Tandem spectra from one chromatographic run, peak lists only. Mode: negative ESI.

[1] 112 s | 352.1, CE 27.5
308.0 <100>; 334.0 <3>

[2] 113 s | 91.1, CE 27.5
90.9 <100>; 71.0 <10>; 59.0 <7>; 89.0 <5>

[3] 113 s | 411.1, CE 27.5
128.0 <100>; 134.0 <77>; 282.0 <17>; 393.2 <6>; 280.9 <5>; 135.0 <3>; 366.3 <3>; 129.1 <2>; 367.2 <2>

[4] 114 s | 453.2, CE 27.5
231.0 <100>; 435.1 <11>; 221.0 <11>; 337.2 <10>; 343.2 <5>; 213.0 <4>; 187.1 <4>; 232.1 <3>; 433.9 <3>; 195.1 <2>

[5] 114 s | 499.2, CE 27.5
272.1 <100>; 254.1 <11>; 226.0 <11>; 273.1 <6>; 179.1 <4>; 210.0 <4>; 481.2 <3>; 370.2 <2>

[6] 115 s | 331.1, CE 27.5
251.0 <100>; 249.1 <19>; 252.1 <12>; 206.1 <3>

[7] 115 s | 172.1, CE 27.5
154.2 <100>; 172.0 <21>

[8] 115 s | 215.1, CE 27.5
171.0 <100>; 73.9 <46>; 140.0 <17>; 131.1 <14>; 172.0 <7>; 87.0 <7>; 197.1 <3>

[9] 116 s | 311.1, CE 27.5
267.1 <100>; 249.0 <80>; 224.9 <6>; 223.1 <3>

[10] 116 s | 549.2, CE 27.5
387.1 <100>; 358.1 <82>; 352.1 <54>; 354.1 <47>; 190.1 <34>; 196.0 <25>; 310.1 <21>; 353.3 <14>; 192.0 <13>; 343.2 <11>;
388.1 <7>; 238.1 <4>; 309.1 <4>; 284.1 <4>; 359.0 <4>; 490.2 <4>; 531.1 <4>; 446.2 <3>; 328.2 <3>; 505.3 <3>;
355.2 <3>; 504.3 <2>; 340.2 <2>

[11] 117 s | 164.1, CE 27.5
147.2 <100>; 164.0 <27>

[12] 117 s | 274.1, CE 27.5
194.1 <100>; 192.0 <6>; 195.1 <5>

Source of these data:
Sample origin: Rattus norvegicus
Mass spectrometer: Thermo Q Exactive Orbitrap
This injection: material: brain tissue; method: negative mode, reversed phase C18-PFP; chromatography: Reversed phase; ACE Excel 2 C18-PFP (100 x 2.1mm, 2um)
Study: Cocaine administration and withdrawal
